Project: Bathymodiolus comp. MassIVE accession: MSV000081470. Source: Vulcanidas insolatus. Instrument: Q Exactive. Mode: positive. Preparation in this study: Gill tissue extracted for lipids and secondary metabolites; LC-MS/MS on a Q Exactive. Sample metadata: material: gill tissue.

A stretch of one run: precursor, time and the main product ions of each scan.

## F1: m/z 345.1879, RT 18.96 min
mz,intensity
89.060,31
229.105,28
255.156,63
266.247,97
273.168,38
283.246,92
284.258,939
285.261,65
287.147,60
345.188,999

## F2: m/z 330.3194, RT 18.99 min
mz,intensity
98.985,147
258.877,42
268.263,999
269.267,574
270.270,22
302.867,47
330.318,21

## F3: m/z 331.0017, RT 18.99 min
mz,intensity
98.985,275
258.877,84
268.263,140
269.267,999
270.270,104
284.855,22
302.867,92

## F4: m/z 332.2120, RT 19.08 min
mz,intensity
98.985,408
259.878,82
260.875,329
268.263,102
269.267,218
270.270,846
286.854,122
303.868,144
304.865,374
332.213,999

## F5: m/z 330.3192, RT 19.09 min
mz,intensity
98.985,193
258.877,42
268.263,999
269.267,717
270.270,33
302.867,53
330.318,25

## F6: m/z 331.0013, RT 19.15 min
mz,intensity
98.985,285
176.989,22
258.877,88
268.263,139
269.267,999
270.270,101
284.856,23
302.867,95

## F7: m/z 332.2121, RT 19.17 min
mz,intensity
98.985,460
259.878,85
260.875,311
268.263,94
269.267,210
270.270,763
286.854,112
303.867,135
304.865,337
332.212,999

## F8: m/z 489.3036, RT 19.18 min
mz,intensity
62.061,12
264.038,10
336.179,9
336.801,14
362.778,15
364.782,9
383.207,11
409.230,102
410.230,11
489.299,999

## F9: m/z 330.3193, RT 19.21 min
mz,intensity
98.985,154
258.877,36
268.263,999
269.267,574
270.270,23
302.867,48
330.318,21

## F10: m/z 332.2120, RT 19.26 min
mz,intensity
98.985,501
259.878,103
260.875,306
268.263,97
269.267,233
270.270,842
286.854,113
303.868,135
304.865,375
332.212,999

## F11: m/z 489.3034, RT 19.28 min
mz,intensity
89.060,10
264.039,14
336.801,20
362.779,51
365.203,11
409.227,129
489.299,999

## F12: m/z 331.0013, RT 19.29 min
mz,intensity
98.985,336
176.989,28
258.877,93
268.263,145
269.267,999
270.270,100
284.856,31
302.867,109

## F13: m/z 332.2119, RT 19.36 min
mz,intensity
98.985,475
259.877,117
260.875,338
268.264,90
269.267,246
270.270,806
286.854,105
303.867,137
304.865,373
332.212,999

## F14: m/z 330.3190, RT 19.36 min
mz,intensity
98.985,179
258.877,44
268.263,999
269.267,585
270.270,27
302.867,52

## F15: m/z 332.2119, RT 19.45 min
mz,intensity
98.985,451
259.879,88
260.875,311
268.264,82
269.267,231
270.270,768
286.853,108
303.867,123
304.864,358
332.212,999

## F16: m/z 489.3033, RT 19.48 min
mz,intensity
213.009,19
334.804,8
336.800,11
362.778,42
365.204,13
383.212,36
409.229,272
410.229,39
447.178,37
489.299,999

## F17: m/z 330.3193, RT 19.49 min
mz,intensity
98.985,175
258.877,53
268.263,999
269.267,671
270.270,27
302.867,64
330.318,22

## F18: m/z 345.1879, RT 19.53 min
mz,intensity
95.086,25
255.157,68
266.247,77
273.167,44
283.246,80
284.258,906
285.262,45
287.147,43
345.188,999

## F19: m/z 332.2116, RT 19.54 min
mz,intensity
98.985,419
259.877,103
260.875,325
268.264,95
269.267,206
270.270,792
286.854,110
303.867,129
304.865,373
332.212,999

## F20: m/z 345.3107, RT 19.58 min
mz,intensity
118.086,31
255.157,79
266.248,76
272.875,40
273.167,55
283.246,50
284.258,999
285.262,82
287.145,70
345.310,42

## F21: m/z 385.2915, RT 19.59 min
mz,intensity
59.050,317
59.061,62
60.082,47
117.091,91
191.005,169
275.098,64
276.869,91
285.131,43
339.168,47
385.293,999

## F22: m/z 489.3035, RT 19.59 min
mz,intensity
67.011,36
67.015,22
213.009,46
362.779,40
365.200,47
383.210,48
409.229,477
410.231,66
447.177,35
489.299,999

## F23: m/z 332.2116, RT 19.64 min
mz,intensity
98.985,445
259.878,102
260.875,338
268.264,102
269.267,228
270.270,834
286.854,120
303.867,119
304.865,365
332.213,999

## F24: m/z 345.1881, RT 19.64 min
mz,intensity
95.086,29
118.086,25
255.156,44
266.248,63
273.167,43
283.246,81
284.258,917
285.261,48
287.147,57
345.189,999

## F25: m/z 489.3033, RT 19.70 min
mz,intensity
186.994,20
213.010,57
339.185,17
362.782,42
365.204,62
383.215,88
409.229,657
410.230,87
447.181,53
489.299,999

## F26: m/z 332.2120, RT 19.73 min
mz,intensity
98.985,462
259.877,132
260.875,373
268.263,94
269.267,217
270.270,812
286.854,122
303.868,141
304.865,418
332.212,999

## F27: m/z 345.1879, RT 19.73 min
mz,intensity
229.104,26
255.157,69
266.248,83
272.875,26
273.167,36
283.246,82
284.258,961
285.262,43
287.146,42
345.189,999

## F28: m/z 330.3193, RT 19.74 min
mz,intensity
98.985,149
258.877,43
268.263,999
269.267,577
270.270,25
302.867,55
330.317,20

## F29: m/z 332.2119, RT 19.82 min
mz,intensity
98.985,374
259.878,93
260.875,320
268.264,76
269.267,200
270.270,740
286.853,105
303.868,125
304.865,374
332.212,999

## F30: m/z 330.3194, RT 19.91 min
mz,intensity
98.985,130
258.877,44
268.264,999
269.267,575
270.270,21
302.867,48

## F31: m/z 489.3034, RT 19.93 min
mz,intensity
186.993,39
213.010,81
339.184,17
362.781,38
365.204,67
383.213,95
409.229,834
410.232,119
447.180,43
489.299,999

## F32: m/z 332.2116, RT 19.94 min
mz,intensity
98.985,456
259.878,107
260.875,307
268.263,96
269.267,221
270.270,797
286.854,99
303.868,120
304.864,361
332.212,999

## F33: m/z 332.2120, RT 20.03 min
mz,intensity
98.985,409
260.875,264
268.263,85
269.267,226
270.270,795
271.273,84
286.854,97
303.867,116
304.864,329
332.212,999

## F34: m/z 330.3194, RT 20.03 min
mz,intensity
98.985,136
258.877,38
268.263,999
269.267,567
270.270,24
302.867,50
330.317,20

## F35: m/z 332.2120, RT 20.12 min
mz,intensity
98.985,443
259.877,97
260.875,315
268.264,89
269.267,227
270.270,772
286.854,96
303.867,109
304.864,350
332.212,999

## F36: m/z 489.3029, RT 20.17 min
mz,intensity
89.059,34
186.993,38
213.010,77
362.779,43
365.203,86
383.213,127
409.229,938
410.232,119
447.178,39
489.299,999

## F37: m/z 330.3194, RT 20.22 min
mz,intensity
98.985,139
258.877,41
268.263,999
269.267,577
270.270,31
302.867,48

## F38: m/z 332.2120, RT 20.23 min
mz,intensity
98.985,435
259.877,112
260.875,315
268.264,93
269.267,201
270.270,790
286.854,105
303.868,118
304.865,379
332.212,999

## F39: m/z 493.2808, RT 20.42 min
mz,intensity
104.107,114
184.073,235
217.006,23
369.200,39
387.210,58
411.225,32
413.228,376
413.323,999
414.229,40
414.327,120

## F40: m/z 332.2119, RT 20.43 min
mz,intensity
98.985,390
259.878,103
260.875,307
268.264,100
269.267,236
270.270,793
286.854,104
303.867,123
304.865,382
332.212,999

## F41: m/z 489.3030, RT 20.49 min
mz,intensity
89.060,82
133.086,42
186.993,37
213.010,67
339.187,30
365.203,68
383.212,86
409.229,710
410.233,96
489.299,999

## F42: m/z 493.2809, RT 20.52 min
mz,intensity
104.107,103
184.073,183
366.779,21
413.227,107
413.324,999
414.327,145

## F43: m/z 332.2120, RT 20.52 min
mz,intensity
98.985,464
259.877,104
260.875,305
268.263,97
269.267,230
270.270,850
286.854,99
303.867,125
304.864,373
332.213,999

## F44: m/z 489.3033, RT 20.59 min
mz,intensity
89.060,63
133.086,16
186.994,17
213.009,44
365.200,36
383.215,58
409.229,377
410.232,64
447.180,31
489.300,999

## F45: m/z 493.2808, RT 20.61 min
mz,intensity
104.107,78
184.073,161
413.227,98
413.323,999
414.327,135

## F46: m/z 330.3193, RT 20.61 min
mz,intensity
98.985,127
258.877,38
268.263,999
269.267,544
270.269,25
302.867,48
330.317,20

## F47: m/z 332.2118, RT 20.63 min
mz,intensity
98.985,458
259.878,101
260.875,328
268.263,83
269.267,205
270.270,761
286.854,101
303.867,116
304.865,354
332.212,999

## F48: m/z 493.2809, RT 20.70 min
mz,intensity
104.107,63
184.073,144
413.227,110
413.324,999
414.327,157

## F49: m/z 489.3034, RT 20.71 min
mz,intensity
89.060,75
133.085,34
186.993,29
195.122,34
213.010,57
365.199,49
383.214,66
409.229,540
410.233,81
489.299,999

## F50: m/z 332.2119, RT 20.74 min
mz,intensity
98.985,466
259.877,105
260.875,324
269.267,218
270.270,785
271.273,93
286.854,119
303.867,115
304.865,380
332.212,999

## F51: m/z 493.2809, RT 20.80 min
mz,intensity
104.107,59
184.073,112
413.227,108
413.323,999
414.327,131

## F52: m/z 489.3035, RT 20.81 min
mz,intensity
89.060,79
186.993,27
213.009,49
339.186,27
362.779,30
365.202,56
383.212,87
409.229,537
410.234,69
489.299,999

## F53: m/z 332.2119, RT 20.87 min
mz,intensity
98.985,413
259.878,99
260.875,329
268.263,82
269.267,221
270.270,777
286.854,103
303.867,113
304.864,358
332.212,999

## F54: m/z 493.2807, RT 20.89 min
mz,intensity
104.107,57
184.073,113
413.227,89
413.323,999
414.327,149

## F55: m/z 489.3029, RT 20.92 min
mz,intensity
89.060,75
133.085,38
195.122,33
213.009,51
362.778,35
365.201,37
383.213,72
409.229,513
410.233,70
489.299,999

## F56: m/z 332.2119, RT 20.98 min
mz,intensity
98.984,384
259.877,84
260.875,301
268.263,96
269.267,202
270.270,748
286.854,96
303.867,115
304.864,372
332.212,999

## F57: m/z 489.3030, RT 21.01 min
mz,intensity
66.895,71
89.060,91
133.085,47
213.009,58
336.801,39
365.201,42
383.213,72
409.229,452
410.233,78
489.299,999

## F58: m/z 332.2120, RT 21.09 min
mz,intensity
98.985,331
259.878,90
260.875,311
268.263,81
269.267,189
270.270,714
286.854,112
303.867,119
304.865,351
332.212,999

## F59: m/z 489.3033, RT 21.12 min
mz,intensity
89.060,77
133.085,16
195.121,33
213.009,41
362.779,29
365.199,45
383.214,71
409.229,396
410.233,56
489.299,999

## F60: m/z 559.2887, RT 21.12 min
mz,intensity
59.050,111
89.060,5
117.091,31
411.227,7
439.341,29
479.330,6
559.289,999

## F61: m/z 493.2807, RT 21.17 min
mz,intensity
104.107,54
184.073,113
340.797,22
366.778,22
413.228,97
413.323,999
414.328,129

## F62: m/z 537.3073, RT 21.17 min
mz,intensity
167.056,43
184.073,118
299.062,115
300.063,113
413.223,181
456.255,49
457.251,539
457.348,999
458.249,47
458.352,111

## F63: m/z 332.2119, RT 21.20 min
mz,intensity
98.985,427
259.878,120
260.875,345
268.263,107
269.267,234
270.270,830
286.854,109
303.867,126
304.864,374
332.212,999

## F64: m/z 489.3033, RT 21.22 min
mz,intensity
89.060,38
213.008,35
336.802,13
339.184,17
362.781,19
365.200,36
383.211,44
409.229,328
410.232,68
489.299,999

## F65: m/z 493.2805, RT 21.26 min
mz,intensity
89.060,23
104.107,57
184.073,195
366.778,24
413.235,137
413.323,999
414.327,165

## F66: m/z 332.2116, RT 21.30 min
mz,intensity
98.985,429
259.878,89
260.875,294
268.263,87
269.267,208
270.270,736
286.854,105
303.868,127
304.864,371
332.212,999

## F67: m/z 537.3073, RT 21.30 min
mz,intensity
167.055,48
299.062,129
300.062,95
360.029,29
412.985,26
413.225,139
457.253,361
457.348,999
458.257,26
458.353,162

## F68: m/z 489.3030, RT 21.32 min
mz,intensity
89.060,61
133.085,14
186.994,16
213.009,16
362.779,18
365.200,30
383.210,44
409.229,293
410.229,41
489.299,999

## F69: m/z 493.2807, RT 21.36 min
mz,intensity
89.060,21
104.107,65
184.073,124
413.226,103
413.323,999
414.327,127

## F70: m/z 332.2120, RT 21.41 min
mz,intensity
98.985,420
259.877,108
260.875,314
268.263,98
269.267,233
270.270,807
286.854,98
303.867,121
304.865,381
332.212,999

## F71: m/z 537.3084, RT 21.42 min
mz,intensity
89.060,22
299.061,29
300.063,59
364.781,21
413.226,103
457.255,223
457.349,999
458.353,90

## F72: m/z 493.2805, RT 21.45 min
mz,intensity
104.107,56
184.073,118
413.227,74
413.323,999
414.327,125

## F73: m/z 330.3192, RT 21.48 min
mz,intensity
98.985,132
258.877,42
268.263,999
269.267,546
270.270,22
302.867,57

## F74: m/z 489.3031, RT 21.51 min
mz,intensity
89.060,41
186.994,12
213.009,18
317.144,12
362.779,40
365.200,27
383.211,40
409.229,275
410.229,33
489.300,999

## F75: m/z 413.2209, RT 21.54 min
mz,intensity
59.050,36
189.016,35
293.178,208
301.141,77
311.189,999
312.192,90
329.200,219
367.216,32

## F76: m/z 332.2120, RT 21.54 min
mz,intensity
98.985,457
259.878,118
260.875,342
268.264,91
269.267,236
270.270,839
286.854,113
303.867,133
304.865,393
332.212,999

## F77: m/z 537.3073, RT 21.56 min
mz,intensity
299.061,61
300.063,59
317.148,106
327.161,78
335.156,62
413.227,62
457.255,213
457.348,999
458.351,102
461.096,64

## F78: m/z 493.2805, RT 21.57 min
mz,intensity
104.108,72
184.073,153
321.141,28
413.227,95
413.323,999
414.327,125

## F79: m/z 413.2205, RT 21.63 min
mz,intensity
293.178,218
301.141,26
311.189,999
312.192,86
329.200,231
330.203,21
367.215,41

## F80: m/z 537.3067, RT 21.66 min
mz,intensity
299.062,84
309.151,141
317.148,171
319.141,131
327.161,161
335.156,84
457.254,265
457.348,999
458.349,135
479.105,126

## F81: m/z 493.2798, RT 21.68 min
mz,intensity
104.107,55
184.073,214
321.142,20
338.800,33
413.235,114
413.323,999
414.326,125

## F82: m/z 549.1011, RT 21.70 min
mz,intensity
317.147,993
319.143,999
320.146,322
321.141,817
335.157,515
337.153,436
339.151,383
449.084,303
473.084,318
491.098,624

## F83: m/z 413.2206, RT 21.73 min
mz,intensity
59.050,42
171.005,26
189.015,42
293.178,202
301.141,100
311.189,999
312.192,69
329.200,246
367.217,48

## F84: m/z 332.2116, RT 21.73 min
mz,intensity
98.985,378
259.877,113
260.875,366
268.263,87
269.267,216
270.270,771
286.854,116
303.867,138
304.864,394
332.212,999

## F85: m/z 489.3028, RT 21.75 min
mz,intensity
89.060,32
133.085,17
213.010,13
336.801,40
362.782,13
365.200,13
383.212,11
409.228,232
410.229,33
489.300,999

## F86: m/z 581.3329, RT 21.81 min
mz,intensity
89.060,32
104.107,43
164.114,28
343.162,58
457.252,64
501.280,283
501.375,999
502.283,44
502.377,141
581.339,38

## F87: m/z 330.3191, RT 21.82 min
mz,intensity
98.984,193
258.877,44
268.263,999
269.266,676
270.270,26
302.866,59
330.319,24

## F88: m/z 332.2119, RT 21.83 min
mz,intensity
98.985,395
259.878,101
260.875,322
269.267,211
270.270,776
271.273,93
286.853,120
303.867,118
304.864,353
332.212,999

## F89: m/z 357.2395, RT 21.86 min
mz,intensity
69.071,26
91.058,27
174.959,25
296.226,41
296.295,999
297.297,83
338.332,72

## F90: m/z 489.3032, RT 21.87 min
mz,intensity
89.060,28
336.800,15
362.780,41
364.775,12
365.200,15
383.209,16
409.229,202
410.228,32
445.194,10
489.299,999

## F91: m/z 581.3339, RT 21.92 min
mz,intensity
104.108,98
343.160,38
360.420,22
452.825,20
457.252,31
501.279,328
501.375,999
502.281,31
502.379,108

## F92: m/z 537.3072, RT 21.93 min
mz,intensity
89.060,25
104.107,43
167.055,27
299.062,95
300.064,79
364.777,28
413.224,82
457.256,165
457.349,999
458.349,154

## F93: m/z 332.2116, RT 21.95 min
mz,intensity
98.985,410
259.878,111
260.874,351
268.263,83
269.267,230
270.270,735
286.854,114
303.867,133
304.865,391
332.212,999

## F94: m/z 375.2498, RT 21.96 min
mz,intensity
60.045,730
61.049,148
62.049,68
69.071,29
90.977,93
270.878,55
334.805,106
338.332,202
356.343,196
375.252,999

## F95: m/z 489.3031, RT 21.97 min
mz,intensity
89.060,20
133.086,10
213.009,11
336.802,19
362.780,17
365.201,13
383.212,19
409.229,200
410.230,30
489.300,999

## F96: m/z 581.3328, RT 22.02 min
mz,intensity
86.097,34
104.107,320
142.994,24
306.138,22
457.250,41
457.347,22
501.277,293
501.374,999
502.279,28
502.376,165

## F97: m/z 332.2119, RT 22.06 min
mz,intensity
98.985,364
259.877,91
260.875,328
268.263,79
269.267,197
270.270,730
286.854,96
303.867,136
304.864,357
332.212,999

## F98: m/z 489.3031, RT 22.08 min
mz,intensity
89.060,27
104.107,10
213.009,27
334.805,11
336.803,9
365.200,42
383.212,16
409.229,194
410.230,17
489.300,999

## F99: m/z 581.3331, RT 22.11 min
mz,intensity
86.097,24
104.107,376
457.253,22
457.340,21
501.279,139
501.375,999
502.376,102

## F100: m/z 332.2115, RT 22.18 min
mz,intensity
98.985,395
259.877,123
260.875,345
268.263,89
269.267,225
270.270,744
286.854,110
303.868,132
304.864,367
332.212,999

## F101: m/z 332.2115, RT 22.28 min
mz,intensity
98.985,365
259.878,107
260.875,305
268.264,84
269.267,215
270.270,719
286.853,108
303.867,143
304.864,388
332.212,999

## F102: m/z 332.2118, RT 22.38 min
mz,intensity
98.985,368
259.878,113
260.875,336
268.263,86
269.267,217
270.270,734
286.854,120
303.867,139
304.864,397
332.212,999

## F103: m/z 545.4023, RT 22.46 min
mz,intensity
86.097,14
104.107,61
184.073,106
321.179,6
545.402,999

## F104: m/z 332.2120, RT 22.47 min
mz,intensity
98.985,469
259.877,90
260.875,339
268.263,85
269.267,221
270.270,790
286.854,94
303.868,119
304.865,357
332.212,999

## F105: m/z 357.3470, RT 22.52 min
mz,intensity
57.071,25
69.071,33
91.058,37
296.225,47
296.295,999
297.298,83
308.322,32
320.322,40
338.333,269
339.337,48

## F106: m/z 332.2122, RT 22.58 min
mz,intensity
98.985,377
259.878,100
260.875,286
268.264,79
269.267,216
270.270,742
286.854,105
303.867,126
304.865,356
332.212,999

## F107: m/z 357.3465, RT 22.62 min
mz,intensity
56.050,48
69.070,52
95.086,37
296.225,45
296.295,999
297.298,77
308.322,80
320.321,78
338.332,577
339.336,107

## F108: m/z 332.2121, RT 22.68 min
mz,intensity
98.985,376
259.878,88
260.875,296
268.263,86
269.267,186
270.270,721
286.854,94
303.867,129
304.865,376
332.212,999

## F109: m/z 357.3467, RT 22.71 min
mz,intensity
56.050,39
69.070,36
91.058,42
296.225,47
296.295,999
297.298,91
308.321,71
320.322,67
338.332,559
339.336,100

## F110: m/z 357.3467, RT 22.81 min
mz,intensity
69.071,34
91.058,32
95.086,28
296.225,53
296.295,999
297.298,71
308.322,37
320.322,46
338.332,348
339.336,65

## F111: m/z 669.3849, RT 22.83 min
mz,intensity
323.116,40
339.129,34
340.133,34
341.125,150
589.344,40
589.428,999
590.432,134

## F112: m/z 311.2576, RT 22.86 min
mz,intensity
57.071,247
67.055,244
69.071,513
81.070,454
83.086,512
95.086,369
97.102,377
121.101,357
135.117,326
311.257,999

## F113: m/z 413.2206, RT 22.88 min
mz,intensity
293.178,224
311.189,999
312.193,67
329.200,243
367.216,38

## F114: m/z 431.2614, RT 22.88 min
mz,intensity
81.070,14
91.058,10
98.985,109
192.942,12
194.940,290
245.032,26
259.048,20
311.190,17
311.259,60
431.262,999

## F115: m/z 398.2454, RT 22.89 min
mz,intensity
161.029,999
162.031,219
163.027,81
179.040,64
295.211,119
296.215,55
311.257,63
313.222,276
314.224,142
331.233,96

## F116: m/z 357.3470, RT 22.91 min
mz,intensity
69.071,35
91.058,25
95.086,25
296.225,47
296.295,999
297.298,80
327.160,30
328.164,28
338.332,168
339.335,28

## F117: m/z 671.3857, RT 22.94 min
mz,intensity
275.201,95
321.141,83
324.119,96
325.114,254
341.126,151
342.128,240
343.125,999
344.129,67
589.432,59
590.430,163

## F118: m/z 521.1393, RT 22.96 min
mz,intensity
104.107,233
184.073,348
293.179,127
299.062,78
300.062,66
311.189,565
329.200,95
445.124,999
446.127,94
463.135,90
